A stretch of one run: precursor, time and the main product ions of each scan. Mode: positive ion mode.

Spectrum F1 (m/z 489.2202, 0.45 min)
strong (>30%): 195.076 223.071
medium (5-30%): 132.065 224.075 294.145 322.140
weak (<5%): 133.074 155.086 157.095 196.075 203.101 213.086 232.141 295.156

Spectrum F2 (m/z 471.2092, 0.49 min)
strong (>30%): 195.077 223.071
medium (5-30%): 132.065 196.078 224.073 294.144 322.139
weak (<5%): 86.060 120.081 122.062 232.146 276.133 295.145 323.145

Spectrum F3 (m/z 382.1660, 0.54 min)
strong (>30%): 184.028 202.039 220.049
medium (5-30%): 84.960 110.073 120.080 138.024 156.034 174.044 185.033 203.042 283.097 301.108
weak (<5%): 221.053

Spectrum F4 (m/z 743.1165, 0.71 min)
strong (>30%): 622.028
medium (5-30%): 105.069 122.096 623.032 644.011
weak (<5%): 123.100 624.031

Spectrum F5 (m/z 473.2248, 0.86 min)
strong (>30%): 195.076 223.070
medium (5-30%): 116.070 196.079 224.073 294.144 322.139
weak (<5%): 70.061 166.049 171.077 213.086 232.143 233.149 323.148

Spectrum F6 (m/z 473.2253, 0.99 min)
strong (>30%): 195.076 223.071
medium (5-30%): 116.070 196.080 213.088 224.075 294.142 322.137
weak (<5%): 122.059 161.071 166.050 177.065 232.145 295.146

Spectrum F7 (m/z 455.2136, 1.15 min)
strong (>30%): 195.076 223.071
medium (5-30%): 116.071 166.052 196.081 224.076 232.141 294.144 322.139
weak (<5%): 120.044 122.058 133.075 213.087 276.133

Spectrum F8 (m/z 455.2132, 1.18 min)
strong (>30%): 195.076 223.071
medium (5-30%): 116.071 196.080 224.074 294.144 322.139
weak (<5%): 166.052 167.081 179.081 213.083 225.072 232.144 295.147

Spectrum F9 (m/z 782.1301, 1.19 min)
strong (>30%): 144.080
medium (5-30%): 145.084 161.107 162.111 622.030
weak (<5%): 143.070 155.057 623.034

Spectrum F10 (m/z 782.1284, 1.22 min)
strong (>30%): 144.081
medium (5-30%): 145.083 161.107 622.029
weak (<5%): 132.081 162.108 623.031

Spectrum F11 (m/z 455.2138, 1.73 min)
strong (>30%): 195.076 223.072
medium (5-30%): 129.105 136.075 166.049 196.079 224.077 294.145
weak (<5%): 260.142 322.136

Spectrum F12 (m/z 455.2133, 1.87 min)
strong (>30%): 195.077 223.071
medium (5-30%): 116.070 167.080 224.072 294.143
weak (<5%): 70.065 122.061 136.075 161.072 179.083 196.078 322.139 437.200

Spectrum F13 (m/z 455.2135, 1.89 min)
strong (>30%): 195.077 223.072
medium (5-30%): 116.070 196.078 224.073 294.147 322.137
weak (<5%): 122.059 133.076 136.077 140.066 215.137 232.142 248.139

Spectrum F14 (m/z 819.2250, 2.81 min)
strong (>30%): 739.272 740.276
medium (5-30%): 173.093 177.054 187.106 213.159 257.150 258.156 302.135 311.111 695.273 696.283 721.259 741.270

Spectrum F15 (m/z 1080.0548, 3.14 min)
strong (>30%): 187.107
medium (5-30%): 159.091 173.091 188.110 286.174 1080.057
weak (<5%): 70.063 72.082 86.095 110.069 130.064 186.076 254.143 1018.034

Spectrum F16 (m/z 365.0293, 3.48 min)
strong (>30%): 285.074
medium (5-30%): 93.069 120.082 137.043 159.092 225.053 270.052 286.076 345.046
weak (<5%): 126.020 189.082 196.047 230.090 249.125

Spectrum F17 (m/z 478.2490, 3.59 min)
strong (>30%): 126.020 356.240
medium (5-30%): 85.028 144.101 149.129 167.140 213.146 231.155 269.172 297.168 302.140 320.150 355.257 357.244

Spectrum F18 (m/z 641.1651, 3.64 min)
strong (>30%): 181.047
medium (5-30%): 86.096 120.079 159.090 167.068 173.094 177.054 182.052 209.079 230.111 521.068 539.083
weak (<5%): 210.082 566.197

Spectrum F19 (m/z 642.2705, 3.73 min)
strong (>30%): 181.048
medium (5-30%): 86.095 115.084 116.070 120.080 167.066 182.052 209.079 503.152
weak (<5%): 136.071 147.075 175.037 207.059 271.059

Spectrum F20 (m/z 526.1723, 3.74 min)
strong (>30%): 485.147 503.156
medium (5-30%): 387.180 405.187 486.146 504.158 505.157 521.172
weak (<5%): 271.055 369.170 379.026 388.955 423.203 487.148

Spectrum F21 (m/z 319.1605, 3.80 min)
strong (>30%): 148.074 166.084 194.078
medium (5-30%): 132.078 134.059 135.064 149.076 167.085 176.070 195.081 259.141
weak (<5%): 120.077 124.075 174.104

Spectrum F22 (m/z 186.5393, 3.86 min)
strong (>30%): 174.024
medium (5-30%): 137.022 147.009 152.063 156.012 165.019 181.065
weak (<5%): 118.038 149.016 153.067 160.026 169.035 175.029 183.029

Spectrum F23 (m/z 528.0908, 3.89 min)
strong (>30%): 255.063 274.036 277.044 283.041
medium (5-30%): 256.065 275.038 278.047 311.018 329.030
weak (<5%): 86.095 284.045 293.011 295.058 330.034

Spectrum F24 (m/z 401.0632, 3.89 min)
strong (>30%): 255.062 274.035 293.010 329.030
medium (5-30%): 121.098 133.100 161.130 163.145 256.064 283.039 301.034 311.022 312.024 330.032

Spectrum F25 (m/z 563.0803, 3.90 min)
strong (>30%): 153.017 167.032 195.027 257.041 437.119
medium (5-30%): 137.058 149.022 162.065 163.073 271.094 379.114 407.108 438.124 465.115

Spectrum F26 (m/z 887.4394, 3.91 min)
strong (>30%): 217.116
medium (5-30%): 120.079 136.074 155.082 189.087 203.099 218.119 283.140 294.178 352.159 378.200 521.071 792.424 887.444

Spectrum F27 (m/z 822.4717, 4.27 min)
strong (>30%): 215.138 233.165 261.159 302.170 374.240 608.340
medium (5-30%): 86.096 120.082 303.169 348.190 356.264 495.262 609.343 822.477

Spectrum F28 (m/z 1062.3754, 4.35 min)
strong (>30%): 464.280 465.284
medium (5-30%): 466.282 482.289
weak (<5%): 126.020 339.268 340.273 354.171 467.282 483.296 484.291 500.299 501.304 539.085

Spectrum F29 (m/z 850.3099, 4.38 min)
strong (>30%): 464.280 465.282
medium (5-30%): 271.060 339.266 466.285 482.293
weak (<5%): 208.064 215.178 309.002 321.254 328.154 340.271 501.306 579.057

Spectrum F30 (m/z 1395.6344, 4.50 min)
strong (>30%): 229.069 289.090
medium (5-30%): 109.027 127.037 163.058 169.048 211.059 290.093 421.344 439.355 457.365
weak (<5%): 187.059 440.358 615.381

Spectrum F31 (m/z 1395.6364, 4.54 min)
strong (>30%): 169.049 229.071 289.089
medium (5-30%): 109.027 127.038 163.057 187.059 230.076 290.092 421.347 431.279 439.356 457.363 458.368

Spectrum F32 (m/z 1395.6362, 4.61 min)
strong (>30%): 109.027 169.048 229.069 289.090 439.354 457.364
medium (5-30%): 127.038 163.059 170.052 421.133 421.344 422.348 440.358 458.367

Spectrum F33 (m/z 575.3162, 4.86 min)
strong (>30%): 575.315
weak (<5%): 148.003 447.230 481.257 520.303 521.308

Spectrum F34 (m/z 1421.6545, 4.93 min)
strong (>30%): 109.027 169.049 331.101
medium (5-30%): 127.038 170.052 211.059 271.079 332.104 421.344 439.356 440.359 457.366 458.369 615.387

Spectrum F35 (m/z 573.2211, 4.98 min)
strong (>30%): 448.137
medium (5-30%): 166.085 283.060 449.141 450.148 571.258
weak (<5%): 337.255 430.131 556.254

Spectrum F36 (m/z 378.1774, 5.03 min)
strong (>30%): 170.995 261.027 279.037 357.277
medium (5-30%): 107.085 109.100 147.114 158.996 189.006 200.043 201.007 219.018 237.027 321.046

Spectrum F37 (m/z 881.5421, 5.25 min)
strong (>30%): 355.262 357.277 373.272
medium (5-30%): 339.268 356.266 358.283 374.281 391.284
weak (<5%): 215.178 337.249 373.199 375.291 386.291 397.269

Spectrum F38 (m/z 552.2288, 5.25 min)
strong (>30%): 395.225 413.235 431.245 493.191 511.202 529.212
medium (5-30%): 357.277 396.231 414.240 494.196 512.205 530.216 531.205 547.220

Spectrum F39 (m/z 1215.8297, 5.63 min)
strong (>30%): 821.522 822.526 823.538 824.541
medium (5-30%): 820.512 825.545
weak (<5%): 435.251 805.524 819.510 824.428 826.543 827.536 1215.831

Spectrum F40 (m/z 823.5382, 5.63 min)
strong (>30%): 821.523 823.536
medium (5-30%): 413.237 429.244 430.249 431.246 435.247 449.256 465.251 467.270 805.525 806.529
weak (<5%): 432.246 447.241

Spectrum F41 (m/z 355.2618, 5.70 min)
strong (>30%): 85.028
medium (5-30%): 144.101 197.190 299.221
weak (<5%): 85.101 86.032 109.100 145.100 215.200 300.223

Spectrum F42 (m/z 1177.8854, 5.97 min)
strong (>30%): 357.279 358.282 375.289
medium (5-30%): 339.268 359.285 376.292 767.582 785.592 786.595
weak (<5%): 243.210 340.271 393.299 768.585 787.599

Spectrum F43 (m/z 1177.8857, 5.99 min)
strong (>30%): 357.279 358.282 375.289
medium (5-30%): 339.268 359.285 376.292 767.582 785.593 786.596
weak (<5%): 195.137 340.272 393.300 768.586 787.600

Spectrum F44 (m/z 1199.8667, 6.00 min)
strong (>30%): 415.282
medium (5-30%): 413.266 416.286 433.293 807.574 808.577
weak (<5%): 357.279 358.282 414.270 417.289 434.296 608.419 608.921 809.582

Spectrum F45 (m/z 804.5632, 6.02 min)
strong (>30%): 413.266 415.281
medium (5-30%): 357.279 358.283 414.270 416.286 433.293
weak (<5%): 355.262 356.268 373.274 408.311 410.258 411.265 447.242

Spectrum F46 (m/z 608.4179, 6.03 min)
strong (>30%): 357.279 429.231 447.241
medium (5-30%): 355.262 358.283 402.260 410.257 410.758 411.262 430.237 431.246 448.244 449.257 465.253

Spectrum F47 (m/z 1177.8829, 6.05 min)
strong (>30%): 357.279
medium (5-30%): 358.283 375.289 785.589
weak (<5%): 195.142 339.269 359.282 373.273 374.275 376.292 393.296 415.292 769.596 786.595

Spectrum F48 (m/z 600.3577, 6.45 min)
strong (>30%): 577.340 578.345 595.349
medium (5-30%): 559.329 560.333 579.355 596.352

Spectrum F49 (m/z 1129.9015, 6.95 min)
strong (>30%): 359.295
medium (5-30%): 341.283 360.299
weak (<5%): 149.132 163.150 169.122 177.164 191.181 195.138 223.167 263.202 323.274 342.286 361.302

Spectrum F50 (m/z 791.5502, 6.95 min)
strong (>30%): 415.252 433.263 451.273 791.549
medium (5-30%): 397.241 416.256 434.267 452.278 453.273
weak (<5%): 359.293 398.246 399.293 454.282 455.257

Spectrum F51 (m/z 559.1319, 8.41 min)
strong (>30%): 559.132
medium (5-30%): 223.063 287.009 356.073 357.069
weak (<5%): 225.043 225.061 227.045 267.000 281.052 283.046 299.062 301.062 358.066

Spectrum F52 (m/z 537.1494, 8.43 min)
strong (>30%): 223.063 225.042 266.999 281.051 285.009 299.060 355.070 356.069
medium (5-30%): 73.047 207.031 286.007 300.060 357.064 371.098

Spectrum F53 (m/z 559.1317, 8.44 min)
strong (>30%): 559.129
medium (5-30%): 357.066
weak (<5%): 223.063 225.059 282.048 286.012 287.010 299.058 300.060 301.056 355.070 356.072 358.069 359.062

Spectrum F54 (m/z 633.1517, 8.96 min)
strong (>30%): 633.149
medium (5-30%): 355.072 356.070 357.067
weak (<5%): 223.063 225.065 287.005 288.008 300.063 301.067 358.062 359.032 360.032 373.098

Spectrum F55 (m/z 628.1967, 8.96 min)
strong (>30%): 223.064 299.062 355.070
medium (5-30%): 149.043 225.041 266.998 281.052 285.010 300.062 341.019 356.069 357.067 359.030 371.102

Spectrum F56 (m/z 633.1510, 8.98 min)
strong (>30%): 633.151
medium (5-30%): 223.064 224.066 225.059 285.010 287.006 301.062 355.072 356.071 357.067 358.072 361.024 373.100
weak (<5%): 286.012

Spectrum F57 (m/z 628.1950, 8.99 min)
strong (>30%): 223.064 285.010 299.062 355.069 356.070
medium (5-30%): 224.064 225.043 267.000 281.052 341.019 357.069 359.030 371.101 429.086

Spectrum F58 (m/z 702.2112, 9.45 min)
strong (>30%): 223.064 299.062 355.069 356.072 371.101
medium (5-30%): 184.072 225.043 281.050 285.008 297.083 341.020 359.029 360.028 429.088

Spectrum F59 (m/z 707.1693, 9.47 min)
strong (>30%): 707.170
medium (5-30%): 223.064 355.070 356.070 357.070
weak (<5%): 225.062 286.008 287.008 299.061 300.063 301.059 358.067 361.028 373.095

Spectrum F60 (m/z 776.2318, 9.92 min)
strong (>30%): 223.063 299.062 355.070 356.070 359.029 371.101
medium (5-30%): 281.051 285.010 297.082 341.017 357.068 429.088 430.090 445.120

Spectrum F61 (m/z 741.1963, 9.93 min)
strong (>30%): 149.044 281.052 299.062 359.028
medium (5-30%): 147.065 167.055 221.084 225.044 239.094 300.061 341.018 344.976 355.070 415.037

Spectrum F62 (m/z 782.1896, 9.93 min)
strong (>30%): 782.188
medium (5-30%): 223.065 287.007 299.063 355.071 356.073 357.068 358.068 361.025 373.101
weak (<5%): 283.048 301.057 359.067 431.081

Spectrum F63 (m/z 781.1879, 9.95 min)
strong (>30%): 781.189
medium (5-30%): 223.064 299.062 301.059 355.070 356.072 357.066 358.067 359.027 361.028 371.100 373.100 431.086
weak (<5%): 300.064

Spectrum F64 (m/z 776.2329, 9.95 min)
strong (>30%): 299.062 355.070 356.071 359.029
medium (5-30%): 223.064 267.000 281.052 285.009 300.063 341.019 357.068 371.101 372.102 429.090

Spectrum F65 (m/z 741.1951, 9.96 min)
strong (>30%): 149.043 281.051 299.062 300.062 359.029
medium (5-30%): 147.065 167.055 221.084 239.093 301.060 341.018 344.975 355.070 415.037

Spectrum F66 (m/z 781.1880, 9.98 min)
strong (>30%): 781.188
medium (5-30%): 149.046 223.065 268.003 355.072 356.068 357.067 358.071 359.025 360.024 361.024 371.096 373.101 430.093

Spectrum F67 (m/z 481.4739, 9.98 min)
strong (>30%): 226.216 282.281
medium (5-30%): 225.234 227.220 243.244 281.292 283.283 299.310
weak (<5%): 137.133 184.892 244.252 300.307

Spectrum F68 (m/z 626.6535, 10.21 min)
strong (>30%): 623.032 624.035
medium (5-30%): 190.899 355.066 477.988 478.996 541.006 542.011 622.024 625.034
weak (<5%): 223.065 331.958 416.970 559.021

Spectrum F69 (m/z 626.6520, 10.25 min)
strong (>30%): 623.033 624.033
medium (5-30%): 190.904 355.068 457.990 477.993 540.004 541.008 542.010 559.015 560.021 625.040
weak (<5%): 223.063 456.985

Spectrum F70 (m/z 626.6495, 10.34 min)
strong (>30%): 623.033 624.033
medium (5-30%): 190.903 223.064 331.954 332.956 355.070 416.975 541.012 542.010 559.020 622.019 625.031
weak (<5%): 393.976

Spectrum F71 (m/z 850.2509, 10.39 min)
strong (>30%): 299.063 355.070 356.070 371.101
medium (5-30%): 223.063 281.051 285.010 341.017 357.068 359.029 372.102 429.090 430.089 445.118

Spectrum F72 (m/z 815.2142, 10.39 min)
strong (>30%): 299.062 355.069 356.070
medium (5-30%): 149.044 167.055 221.082 225.042 239.094 266.999 281.049 285.009 357.069 359.027 415.036

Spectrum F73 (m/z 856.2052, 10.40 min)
strong (>30%): 355.072 356.070 357.070 856.207
medium (5-30%): 223.063 299.064 301.058 358.069 359.028 361.027 371.103 373.098 430.087 431.083

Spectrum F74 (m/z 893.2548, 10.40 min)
strong (>30%): 299.062 355.070 356.071 371.102
medium (5-30%): 221.086 223.065 239.094 281.049 341.018 357.069 359.026 429.086 430.091 445.119

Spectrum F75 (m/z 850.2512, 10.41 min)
strong (>30%): 355.070 356.071 371.100
medium (5-30%): 223.064 281.051 285.011 297.082 299.061 341.020 357.069 359.028 372.101 429.089 445.120

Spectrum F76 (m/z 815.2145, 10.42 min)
strong (>30%): 239.095 299.063 355.070 356.069
medium (5-30%): 149.043 167.056 221.083 225.044 281.049 285.010 300.064 357.070 359.029 415.035

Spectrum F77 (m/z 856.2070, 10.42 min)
strong (>30%): 355.070 356.069 357.070 856.206
medium (5-30%): 223.063 285.012 299.059 300.065 301.063 358.069 359.028 360.032 361.031 431.088

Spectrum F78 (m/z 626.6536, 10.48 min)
strong (>30%): 623.033 624.031
medium (5-30%): 190.902 355.069 416.978 478.002 478.997 540.005 541.013 542.008 559.015 625.042
weak (<5%): 223.064 622.026

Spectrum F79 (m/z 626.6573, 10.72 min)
strong (>30%): 623.034 624.032
medium (5-30%): 190.900 355.071 456.978 476.994 478.990 541.008 542.021 625.037
weak (<5%): 223.065 393.976 477.990 559.016

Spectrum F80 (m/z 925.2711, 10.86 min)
strong (>30%): 299.062 355.070 356.071 359.029
medium (5-30%): 223.064 267.000 281.052 285.010 341.018 357.069 360.030 361.027 371.101 429.089

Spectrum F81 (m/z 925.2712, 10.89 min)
strong (>30%): 355.070 371.100
medium (5-30%): 223.063 281.051 299.060 341.019 356.069 357.071 359.029 372.103 373.096 429.089 430.092 431.089

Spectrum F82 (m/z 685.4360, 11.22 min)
strong (>30%): 685.436
weak (<5%): 190.902

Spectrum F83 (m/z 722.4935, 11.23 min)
strong (>30%): 685.436 686.438
medium (5-30%): 439.205 495.265 496.268 551.330 552.330 607.392 608.396 663.453 664.462
weak (<5%): 553.333 665.462 703.436

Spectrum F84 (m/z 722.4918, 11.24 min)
strong (>30%): 607.392 685.436
medium (5-30%): 439.203 495.266 496.272 551.328 552.329 608.392 663.452 664.457 686.440
weak (<5%): 665.458 685.365 687.445

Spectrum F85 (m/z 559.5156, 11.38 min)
strong (>30%): 559.516
weak (<5%): 158.964

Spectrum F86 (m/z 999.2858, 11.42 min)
strong (>30%): 299.064 355.069 356.071 371.101 429.087
medium (5-30%): 223.064 285.010 297.082 341.017 357.067 359.027 372.101 373.097 445.119

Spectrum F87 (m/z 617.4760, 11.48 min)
strong (>30%): 540.002 559.517 560.519
medium (5-30%): 393.967 413.983 455.986 475.988 477.989 558.021
weak (<5%): 331.952 351.964 415.976 561.536 615.572

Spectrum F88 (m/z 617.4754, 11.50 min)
strong (>30%): 540.005 559.518 560.520
medium (5-30%): 331.957 393.971 455.988 475.994 477.989 558.016 561.530
weak (<5%): 290.932 413.974 415.971 615.581

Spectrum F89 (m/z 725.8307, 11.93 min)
strong (>30%): 725.832
medium (5-30%): 467.305 685.435 686.437
weak (<5%): 226.953

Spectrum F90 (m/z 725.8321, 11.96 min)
strong (>30%): 725.834
medium (5-30%): 206.895 216.922 685.432 686.434 691.284

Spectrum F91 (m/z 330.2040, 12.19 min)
strong (>30%): 124.087 148.088 165.113
medium (5-30%): 83.060 91.054 125.088 166.099 190.100 200.857 207.126 210.875 230.142 254.869 258.863

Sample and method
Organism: Acinonyx jubatus
Instrument: maXis
Treatment: Special Beef diet
Material: feces
Health: unhealthy (liver necrosis syndrome or other condition)
Study: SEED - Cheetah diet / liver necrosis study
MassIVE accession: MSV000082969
